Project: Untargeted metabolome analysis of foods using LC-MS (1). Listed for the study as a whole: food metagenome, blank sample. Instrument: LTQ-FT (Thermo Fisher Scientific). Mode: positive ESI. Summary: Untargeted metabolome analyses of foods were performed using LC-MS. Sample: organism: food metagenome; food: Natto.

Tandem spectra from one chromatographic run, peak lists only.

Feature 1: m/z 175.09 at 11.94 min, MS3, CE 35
60.0076 14 / 70.0157 1 / 112.0384 4 / 113.1589 1 / 114.1100 3 / 115.9558 23 / 130.1158 22 / 140.3177 2 / 157.0890 74 / 158.0188 100

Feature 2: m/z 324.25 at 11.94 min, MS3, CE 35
170.0625 1 / 181.0137 1 / 191.0508 1 / 198.1445 2 / 208.1896 49 / 253.2969 1 / 306.5037 11 / 307.2959 100

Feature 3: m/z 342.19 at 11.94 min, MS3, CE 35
129.1006 23 / 196.9226 3 / 214.1400 15 / 307.0878 3 / 324.2577 100 / 325.2490 56

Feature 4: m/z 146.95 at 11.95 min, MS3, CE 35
100.9273 2 / 129.9883 100

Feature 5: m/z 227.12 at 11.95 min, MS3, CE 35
69.8730 100 / 97.8094 24 / 114.9483 1 / 115.9564 24 / 129.9431 8 / 157.8776 5 / 197.0208 2 / 198.9967 72 / 209.1367 12 / 213.0153 2

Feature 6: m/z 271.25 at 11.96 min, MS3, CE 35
111.9579 4 / 115.0995 1 / 139.9480 7 / 156.0535 21 / 158.0126 20 / 167.1452 1 / 182.1810 3 / 183.3648 2 / 208.2622 4 / 210.1850 4 / 211.1854 5 / 212.2104 8 / 225.1945 45 / 226.0815 2 / 228.1563 100 / 229.1260 2 / 236.1630 2 / 237.2159 1 / 253.5186 3 / 254.2078 57

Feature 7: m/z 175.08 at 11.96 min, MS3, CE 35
59.9136 16 / 111.9169 3 / 113.9386 6 / 115.9574 43 / 129.9902 27 / 140.0229 3 / 156.9702 84 / 157.9993 100

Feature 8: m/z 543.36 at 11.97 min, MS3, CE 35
181.1230 9 / 241.3170 10 / 244.3045 6 / 258.3227 6 / 280.9371 7 / 285.9474 10 / 294.4235 6 / 297.3567 29 / 310.0910 8 / 315.1662 36 / 317.6810 13 / 339.2656 32 / 340.0605 6 / 351.3683 23 / 357.4019 25 / 369.1279 13 / 370.3843 12 / 387.3657 8 / 396.2438 22 / 397.3416 41 / 414.4473 10 / 415.2969 25 / 429.0543 8 / 442.3951 11 / 443.7731 15 / 444.4673 18 / 482.6205 7 / 489.8130 21 / 490.4291 11 / 500.4952 10 / 505.2589 8 / 507.3048 12 / 508.4739 13 / 515.4977 12 / 525.4007 100 / 526.3786 70

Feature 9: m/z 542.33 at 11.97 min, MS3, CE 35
227.3778 7 / 240.4646 8 / 285.9745 17 / 297.2604 14 / 315.3786 18 / 321.3730 29 / 322.3520 16 / 323.1412 9 / 330.6138 18 / 339.4036 24 / 351.3615 7 / 357.1519 16 / 363.2656 10 / 368.2849 39 / 378.2333 8 / 392.5834 11 / 394.4618 11 / 396.4608 38 / 397.4100 17 / 409.5622 10 / 414.4188 7 / 424.2175 26 / 426.3038 13 / 436.3672 15 / 442.1177 10 / 464.0859 8 / 465.7772 11 / 483.4437 8 / 489.3648 8 / 498.5425 21 / 506.6586 14 / 507.6180 10 / 515.4996 11 / 524.5443 100 / 525.4902 81 / 526.5407 21

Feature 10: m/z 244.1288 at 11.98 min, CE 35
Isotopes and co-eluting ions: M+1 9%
69.9939 1 / 112.0077 4 / 129.1079 2 / 129.9885 11 / 146.9387 100 / 198.1697 3 / 199.1836 1 / 208.9988 1 / 226.2099 14 / 227.0438 94

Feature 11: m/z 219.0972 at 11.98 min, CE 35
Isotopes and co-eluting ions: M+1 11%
147.9914 26 / 173.0892 2 / 184.0934 6 / 201.0181 100

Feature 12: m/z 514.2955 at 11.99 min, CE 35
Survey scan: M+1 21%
197.0709 6 / 208.1606 8 / 214.1224 23 / 225.1836 3 / 226.0869 30 / 240.0257 9 / 243.1062 13 / 251.1939 4 / 252.1126 4 / 253.0963 4 / 257.1651 8 / 258.1600 5 / 275.0957 2 / 284.1351 2 / 297.1116 3 / 301.2122 38 / 307.2177 16 / 324.1992 100 / 325.2935 58 / 342.1797 77 / 350.2553 3 / 368.1669 10 / 380.4415 4 / 381.3135 10 / 382.1805 3 / 385.3902 4 / 409.1792 2 / 415.3080 3 / 439.3873 13 / 462.3201 3 / 478.3301 5 / 479.4380 13 / 495.4182 19 / 496.4443 33 / 497.4256 83 / 504.5027 4

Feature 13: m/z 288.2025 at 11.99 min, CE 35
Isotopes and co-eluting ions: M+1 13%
112.1068 1 / 114.9903 1 / 140.0656 3 / 156.0936 8 / 157.0831 12 / 158.0704 8 / 159.1462 1 / 175.1025 60 / 176.1197 13 / 183.0553 1 / 211.2372 1 / 225.1785 1 / 226.1880 1 / 228.1820 6 / 229.2215 17 / 230.2591 5 / 242.2225 2 / 253.1886 12 / 254.2121 8 / 255.1755 1 / 270.2492 21 / 271.2208 100 / 272.2074 36

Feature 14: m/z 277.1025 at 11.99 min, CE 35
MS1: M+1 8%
259.0445 100 / 260.1127 2

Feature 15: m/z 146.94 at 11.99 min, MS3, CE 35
101.0273 2 / 130.0065 100

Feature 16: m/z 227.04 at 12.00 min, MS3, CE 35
70.0145 100 / 97.9873 13 / 115.9004 20 / 164.9942 4 / 185.2991 1 / 199.0810 56 / 208.9654 5

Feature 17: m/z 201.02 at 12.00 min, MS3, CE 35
89.9897 36 / 155.0455 52 / 156.0767 2 / 172.4283 2 / 173.0570 7 / 182.9735 100 / 184.0418 17

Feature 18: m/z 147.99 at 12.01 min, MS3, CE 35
83.9125 1 / 101.8921 14 / 130.0105 100

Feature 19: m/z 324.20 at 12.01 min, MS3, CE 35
208.1058 58 / 213.1617 2 / 295.8587 1 / 306.2123 4 / 307.2911 100

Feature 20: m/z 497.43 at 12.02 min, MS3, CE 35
172.7052 4 / 222.7409 11 / 223.3964 5 / 225.2070 6 / 226.1519 41 / 240.1268 5 / 258.2315 10 / 270.1181 4 / 284.1088 3 / 297.0168 11 / 307.3465 16 / 325.2204 100 / 340.8891 1 / 351.2146 5 / 368.2886 2 / 369.1603 8 / 381.0198 6 / 383.3384 2 / 386.3649 6 / 398.4461 4 / 404.3744 31 / 415.9693 2 / 422.3088 16 / 444.1852 4 / 451.4155 2 / 462.2692 22 / 470.5150 2 / 479.3785 92 / 480.3687 21

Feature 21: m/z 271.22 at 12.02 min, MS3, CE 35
111.9989 4 / 115.0319 3 / 139.9743 7 / 156.1167 16 / 158.0516 19 / 182.2036 1 / 183.1913 1 / 208.1944 3 / 210.1111 6 / 211.0690 6 / 212.1550 13 / 225.2599 36 / 226.2233 2 / 228.2253 100 / 243.2825 1 / 253.4467 3 / 254.2558 52

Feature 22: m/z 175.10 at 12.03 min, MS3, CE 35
59.8748 14 / 60.5567 1 / 70.0453 1 / 72.0498 2 / 112.0499 9 / 113.9178 2 / 114.9771 1 / 116.0041 38 / 130.0138 34 / 139.9377 3 / 157.0050 81 / 157.9800 100

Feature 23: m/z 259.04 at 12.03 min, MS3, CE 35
129.9308 1 / 148.0388 1 / 194.9924 2 / 212.9960 7 / 223.1040 6 / 241.0310 100

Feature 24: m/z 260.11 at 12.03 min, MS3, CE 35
115.8869 6 / 212.0130 15 / 236.6565 8 / 242.1191 100 / 246.2382 9

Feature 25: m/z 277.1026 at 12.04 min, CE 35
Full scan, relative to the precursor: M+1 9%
259.0374 100

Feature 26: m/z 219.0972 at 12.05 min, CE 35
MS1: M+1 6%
148.0343 11 / 173.1066 1 / 184.0944 3 / 201.0241 100

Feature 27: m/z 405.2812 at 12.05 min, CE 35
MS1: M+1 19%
117.9368 1 / 288.2398 100 / 387.2559 4

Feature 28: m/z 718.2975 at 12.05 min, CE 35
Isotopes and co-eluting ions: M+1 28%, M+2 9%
240.1157 2 / 257.0740 4 / 258.1693 4 / 275.1940 9 / 297.2123 6 / 298.1704 1 / 314.2256 3 / 315.2312 2 / 386.2152 1 / 398.2040 1 / 408.2336 4 / 426.0612 20 / 443.2852 7 / 444.2451 2 / 460.2469 10 / 466.0109 1 / 473.9786 1 / 481.4351 1 / 519.1502 2 / 534.3464 1 / 536.2515 6 / 537.2249 13 / 554.2750 100 / 555.2491 7 / 571.6792 5 / 572.3468 26 / 589.4648 1 / 664.3847 1 / 665.2830 5 / 666.2343 3 / 682.2902 22 / 683.3151 21 / 684.3426 1 / 700.2289 48 / 701.3537 7

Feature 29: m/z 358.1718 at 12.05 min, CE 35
130.0018 2 / 146.9775 9 / 211.9700 5 / 244.2046 26 / 314.9492 1 / 322.2623 2 / 323.2112 4 / 324.2012 6 / 340.2051 100 / 341.1179 47 / 348.6565 2

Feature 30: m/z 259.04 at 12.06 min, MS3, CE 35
130.0685 1 / 194.9794 2 / 212.9926 7 / 223.1091 5 / 241.0386 100
